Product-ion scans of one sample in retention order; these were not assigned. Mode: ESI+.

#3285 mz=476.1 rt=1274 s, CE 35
[145.0, 3%]
[162.9, 100%]
[354.9, 100%]

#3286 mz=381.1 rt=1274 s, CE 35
[132.0, 4%]
[200.9, 8%]
[219.0, 21%]
[241.2, 3%]
[249.0, 100%]
[250.2, 17%]
[251.1, 3%]
[308.4, 5%]
[335.3, 4%]
[336.2, 4%]
[337.1, 4%]
[360.8, 3%]
[362.5, 3%]
[363.3, 6%]
[371.6, 3%]

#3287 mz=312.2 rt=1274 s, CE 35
[132.0, 100%]
[266.2, 4%]
[271.0, 5%]
[275.9, 5%]
[294.2, 22%]

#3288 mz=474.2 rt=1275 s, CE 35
[163.2, 6%]
[163.9, 35%]
[179.0, 6%]
[241.1, 33%]
[259.8, 23%]
[282.0, 23%]
[283.1, 37%]
[294.9, 51%]
[312.9, 73%]
[324.7, 29%]
[325.9, 10%]
[341.5, 12%]
[343.8, 100%]
[344.9, 11%]
[345.8, 22%]
[376.8, 6%]
[383.1, 8%]
[385.3, 42%]
[388.1, 35%]
[414.7, 10%]
[428.8, 11%]
[447.2, 16%]
[456.3, 17%]
[457.0, 10%]
[459.1, 10%]

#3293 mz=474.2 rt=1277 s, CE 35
[135.9, 5%]
[145.0, 4%]
[163.0, 6%]
[175.1, 10%]
[194.0, 17%]
[194.9, 14%]
[240.2, 38%]
[242.2, 3%]
[258.9, 7%]
[270.8, 5%]
[276.2, 6%]
[282.0, 45%]
[288.4, 4%]
[289.0, 34%]
[293.8, 57%]
[306.5, 8%]
[311.9, 100%]
[324.9, 42%]
[331.0, 8%]
[342.2, 3%]
[343.0, 10%]
[345.8, 3%]
[359.0, 3%]
[372.2, 8%]
[413.1, 3%]
[433.3, 6%]
[456.3, 28%]

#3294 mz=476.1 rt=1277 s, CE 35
[144.9, 4%]
[162.9, 95%]
[354.9, 100%]

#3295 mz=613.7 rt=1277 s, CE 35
[355.1, 58%]
[355.9, 3%]
[409.2, 6%]
[432.1, 5%]
[466.1, 5%]
[481.8, 5%]
[484.1, 100%]
[515.9, 4%]
[578.4, 4%]
[595.3, 26%]

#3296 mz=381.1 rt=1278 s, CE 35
[200.9, 16%]
[218.3, 4%]
[219.0, 10%]
[248.9, 100%]
[250.0, 16%]
[335.2, 3%]
[362.2, 4%]
[363.3, 7%]
[371.9, 5%]

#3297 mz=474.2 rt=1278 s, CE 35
[145.7, 17%]
[194.3, 9%]
[196.0, 18%]
[231.1, 9%]
[240.2, 24%]
[243.8, 12%]
[246.8, 26%]
[260.0, 24%]
[271.0, 10%]
[276.6, 12%]
[282.7, 44%]
[289.5, 78%]
[294.5, 40%]
[311.8, 40%]
[312.9, 71%]
[326.2, 61%]
[329.2, 30%]
[344.1, 100%]
[350.5, 14%]
[362.1, 26%]
[363.1, 38%]
[390.2, 21%]
[431.0, 13%]
[447.1, 12%]
[456.1, 18%]
[457.0, 22%]

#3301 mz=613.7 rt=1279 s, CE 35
[355.1, 73%]
[466.0, 5%]
[483.6, 8%]
[484.2, 100%]
[485.2, 9%]
[595.2, 28%]

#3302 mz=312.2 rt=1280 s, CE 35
[132.0, 100%]
[183.1, 3%]
[265.4, 4%]
[268.1, 4%]
[270.8, 7%]
[294.1, 17%]
[306.0, 4%]

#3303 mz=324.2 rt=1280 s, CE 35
[131.9, 3%]
[212.0, 3%]
[268.1, 100%]

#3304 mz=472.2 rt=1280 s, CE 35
[174.3, 29%]
[179.0, 45%]
[257.7, 22%]
[258.8, 20%]
[264.0, 62%]
[265.4, 11%]
[272.1, 23%]
[274.3, 19%]
[294.6, 77%]
[295.3, 21%]
[301.3, 32%]
[315.5, 26%]
[316.4, 10%]
[323.0, 54%]
[339.6, 58%]
[341.2, 100%]
[413.1, 24%]
[427.4, 20%]
[439.6, 73%]
[454.0, 41%]
[455.4, 7%]

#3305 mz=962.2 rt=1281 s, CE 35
[864.3, 100%]

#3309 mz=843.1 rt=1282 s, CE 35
[398.3, 94%]
[547.2, 36%]
[617.9, 74%]
[644.8, 44%]
[650.7, 84%]
[696.2, 25%]
[825.1, 100%]

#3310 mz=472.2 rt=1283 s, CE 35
[174.0, 19%]
[259.1, 12%]
[264.1, 9%]
[274.0, 40%]
[276.8, 11%]
[299.2, 10%]
[307.6, 11%]
[316.1, 36%]
[325.2, 26%]
[327.9, 8%]
[329.3, 11%]
[339.3, 10%]
[340.1, 42%]
[340.9, 7%]
[343.1, 17%]
[349.9, 16%]
[351.4, 16%]
[376.3, 33%]
[394.3, 16%]
[403.0, 32%]
[412.2, 9%]
[418.2, 13%]
[425.8, 100%]
[454.2, 40%]

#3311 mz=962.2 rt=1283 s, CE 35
[863.9, 100%]

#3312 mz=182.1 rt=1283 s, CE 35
[135.9, 26%]
[164.9, 100%]

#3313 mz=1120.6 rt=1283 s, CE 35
[614.5, 33%]
[678.1, 63%]
[878.2, 68%]
[890.0, 61%]
[990.3, 100%]

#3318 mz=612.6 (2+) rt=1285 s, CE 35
[355.1, 75%]
[409.1, 4%]
[466.1, 4%]
[484.1, 100%]
[595.2, 21%]

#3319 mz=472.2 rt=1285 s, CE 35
[174.0, 12%]
[181.9, 24%]
[226.0, 24%]
[234.6, 15%]
[246.1, 9%]
[264.1, 55%]
[267.1, 21%]
[288.9, 25%]
[290.9, 52%]
[295.1, 34%]
[325.1, 33%]
[339.9, 18%]
[344.1, 15%]
[356.4, 24%]
[375.2, 16%]
[382.8, 17%]
[437.1, 25%]
[453.9, 100%]

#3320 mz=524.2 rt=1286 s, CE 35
[165.0, 12%]
[181.9, 100%]
[392.8, 3%]
[395.2, 5%]

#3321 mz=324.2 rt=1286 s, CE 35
[212.0, 3%]
[268.1, 100%]

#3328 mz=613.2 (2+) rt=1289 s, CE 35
[355.0, 82%]
[409.1, 4%]
[466.3, 5%]
[484.1, 100%]
[538.2, 3%]
[595.2, 19%]

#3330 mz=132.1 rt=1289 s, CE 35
[85.9, 100%]

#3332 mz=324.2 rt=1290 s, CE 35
[212.0, 3%]
[268.2, 100%]

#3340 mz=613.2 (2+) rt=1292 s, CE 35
[355.1, 79%]
[409.1, 4%]
[466.1, 5%]
[484.1, 100%]
[595.2, 22%]

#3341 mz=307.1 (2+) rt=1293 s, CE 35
[130.0, 100%]
[130.9, 6%]
[132.0, 8%]
[176.0, 5%]
[242.7, 33%]
[269.6, 34%]
[275.5, 42%]
[276.2, 8%]
[298.6, 98%]
[355.1, 100%]
[356.1, 10%]
[381.1, 8%]
[409.1, 19%]
[466.3, 3%]
[484.1, 69%]
[485.3, 8%]
[538.1, 11%]

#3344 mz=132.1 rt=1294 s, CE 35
[85.9, 100%]

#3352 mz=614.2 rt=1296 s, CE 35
[355.1, 38%]
[356.1, 51%]
[467.1, 6%]
[484.1, 32%]
[485.1, 100%]
[596.3, 20%]

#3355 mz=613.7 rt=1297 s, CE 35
[355.1, 72%]
[409.1, 4%]
[466.2, 5%]
[484.1, 100%]
[538.2, 3%]
[595.2, 22%]

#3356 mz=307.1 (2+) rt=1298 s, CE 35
[129.9, 100%]
[130.9, 6%]
[132.0, 8%]
[179.1, 8%]
[242.7, 30%]
[269.6, 34%]
[275.7, 53%]
[298.6, 96%]
[355.1, 100%]
[356.1, 13%]
[381.1, 6%]
[409.1, 11%]
[466.1, 3%]
[484.1, 61%]
[485.1, 10%]
[538.2, 15%]

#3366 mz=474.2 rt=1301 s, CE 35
[195.1, 12%]
[240.0, 58%]
[258.3, 8%]
[258.9, 16%]
[262.5, 12%]
[276.3, 9%]
[282.0, 100%]
[288.3, 7%]
[289.3, 24%]
[293.9, 65%]
[311.7, 75%]
[314.0, 6%]
[316.2, 9%]
[323.2, 7%]
[324.5, 59%]
[341.4, 5%]
[342.3, 17%]
[344.4, 11%]
[345.2, 28%]
[353.3, 7%]
[383.5, 8%]
[400.1, 8%]
[414.0, 7%]
[420.9, 8%]
[429.4, 16%]
[446.0, 11%]
[456.1, 43%]
[457.2, 8%]

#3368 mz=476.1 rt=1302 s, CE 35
[144.9, 5%]
[162.9, 100%]
[354.9, 91%]

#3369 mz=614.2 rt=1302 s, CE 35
[355.1, 60%]
[356.1, 70%]
[467.1, 6%]
[484.3, 52%]
[485.2, 100%]
[596.2, 31%]

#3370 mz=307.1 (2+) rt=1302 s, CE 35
[129.9, 100%]
[130.9, 4%]
[132.0, 5%]
[161.9, 4%]
[178.9, 16%]
[231.1, 4%]
[233.0, 3%]
[242.6, 35%]
[260.7, 4%]
[269.6, 33%]
[270.7, 3%]
[275.6, 61%]
[298.5, 68%]
[299.1, 17%]
[299.7, 4%]
[355.1, 91%]
[356.1, 12%]
[357.1, 5%]
[381.1, 8%]
[409.1, 11%]
[484.1, 54%]
[485.1, 12%]
[538.2, 10%]

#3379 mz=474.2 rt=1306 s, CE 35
[135.8, 4%]
[162.7, 8%]
[168.6, 4%]
[193.9, 4%]
[194.8, 14%]
[240.1, 38%]
[258.9, 16%]
[282.1, 100%]
[283.9, 3%]
[288.8, 9%]
[294.0, 58%]
[311.9, 70%]
[322.9, 3%]
[324.8, 45%]
[333.5, 3%]
[341.1, 22%]
[342.9, 3%]
[344.9, 18%]
[354.8, 7%]
[360.6, 4%]
[371.5, 5%]
[375.8, 6%]
[388.2, 3%]
[396.3, 6%]
[403.1, 6%]
[428.1, 5%]
[456.3, 47%]

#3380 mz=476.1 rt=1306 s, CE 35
[144.9, 4%]
[163.0, 100%]
[355.0, 78%]

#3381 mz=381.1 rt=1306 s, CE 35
[114.7, 3%]
[172.9, 9%]
[200.9, 14%]
[218.9, 27%]
[235.1, 7%]
[240.5, 3%]
[249.0, 100%]
[250.0, 8%]
[251.1, 5%]
[252.2, 5%]
[259.0, 4%]
[297.4, 3%]
[308.3, 7%]
[317.2, 4%]
[335.2, 9%]
[352.8, 4%]
[363.1, 18%]
[371.3, 7%]
[374.7, 6%]

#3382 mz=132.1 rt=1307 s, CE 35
[85.9, 100%]

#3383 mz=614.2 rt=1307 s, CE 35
[355.1, 43%]
[356.1, 49%]
[410.2, 5%]
[467.2, 10%]
[484.1, 25%]
[485.2, 100%]
[596.2, 34%]

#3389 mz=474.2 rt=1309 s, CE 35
[144.9, 6%]
[178.0, 8%]
[194.9, 14%]
[236.0, 11%]
[240.0, 100%]
[244.1, 8%]
[244.9, 3%]
[246.7, 8%]
[255.9, 7%]
[282.1, 47%]
[288.7, 17%]
[293.6, 55%]
[294.3, 46%]
[307.0, 11%]
[308.2, 6%]
[311.8, 85%]
[324.9, 33%]
[340.8, 11%]
[343.0, 5%]
[345.0, 36%]
[369.0, 10%]
[374.3, 7%]
[376.0, 5%]
[385.3, 5%]
[456.1, 19%]

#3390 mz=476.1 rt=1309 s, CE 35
[144.9, 3%]
[162.9, 100%]
[354.9, 98%]

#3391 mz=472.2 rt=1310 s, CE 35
[258.9, 39%]
[264.0, 70%]
[269.1, 17%]
[277.4, 25%]
[294.5, 36%]
[312.5, 19%]
[318.7, 17%]
[321.3, 15%]
[324.0, 22%]
[324.8, 14%]
[341.0, 43%]
[342.0, 31%]
[373.9, 12%]
[383.1, 13%]
[427.2, 15%]
[442.2, 59%]
[454.1, 100%]
[455.3, 29%]

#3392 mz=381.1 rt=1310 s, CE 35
[173.0, 7%]
[201.0, 16%]
[219.0, 17%]
[235.0, 8%]
[247.9, 3%]
[249.1, 100%]
[250.2, 7%]
[251.8, 5%]
[290.9, 6%]
[308.1, 8%]
[309.3, 3%]
[335.1, 6%]
[345.1, 4%]
[362.6, 9%]
[363.4, 9%]
[371.3, 8%]

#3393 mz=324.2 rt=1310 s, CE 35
[212.1, 3%]
[268.1, 100%]

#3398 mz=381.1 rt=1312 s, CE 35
[201.0, 27%]
[219.0, 20%]
[249.0, 100%]
[250.0, 10%]
[308.3, 8%]
[317.1, 4%]
[335.2, 6%]
[345.0, 7%]
[363.0, 34%]

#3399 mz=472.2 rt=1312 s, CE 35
[174.0, 32%]
[218.1, 13%]
[222.9, 23%]
[258.6, 76%]
[263.5, 33%]
[264.1, 95%]
[315.4, 25%]
[321.4, 19%]
[324.7, 12%]
[339.1, 40%]
[340.3, 65%]
[343.0, 28%]
[382.0, 41%]
[384.2, 11%]
[410.5, 15%]
[427.3, 17%]
[431.1, 10%]
[436.2, 16%]
[454.2, 100%]
[456.2, 13%]

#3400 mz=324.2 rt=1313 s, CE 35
[212.0, 3%]
[268.1, 100%]

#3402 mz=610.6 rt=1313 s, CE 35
[317.1, 63%]
[355.2, 40%]
[374.8, 19%]
[429.0, 12%]
[479.2, 100%]
[481.2, 66%]
[495.3, 14%]
[511.8, 13%]
[564.6, 15%]
[593.7, 41%]
[594.5, 18%]

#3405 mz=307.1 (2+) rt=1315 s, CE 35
[129.9, 94%]
[132.1, 4%]
[231.0, 3%]
[242.6, 21%]
[243.2, 4%]
[269.6, 34%]
[270.2, 4%]
[275.5, 42%]
[276.2, 5%]
[289.1, 4%]
[298.6, 100%]
[355.1, 88%]
[356.1, 6%]
[381.1, 8%]
[409.2, 12%]
[484.1, 63%]
[485.1, 6%]
[538.2, 15%]

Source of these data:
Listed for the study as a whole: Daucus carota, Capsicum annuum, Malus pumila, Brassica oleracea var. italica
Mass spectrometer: LTQ-FT (Thermo Fisher Scientific)
Run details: organism: Daucus carota; isolate: KDRI2022_SE62_KP004; tissue: root
Title: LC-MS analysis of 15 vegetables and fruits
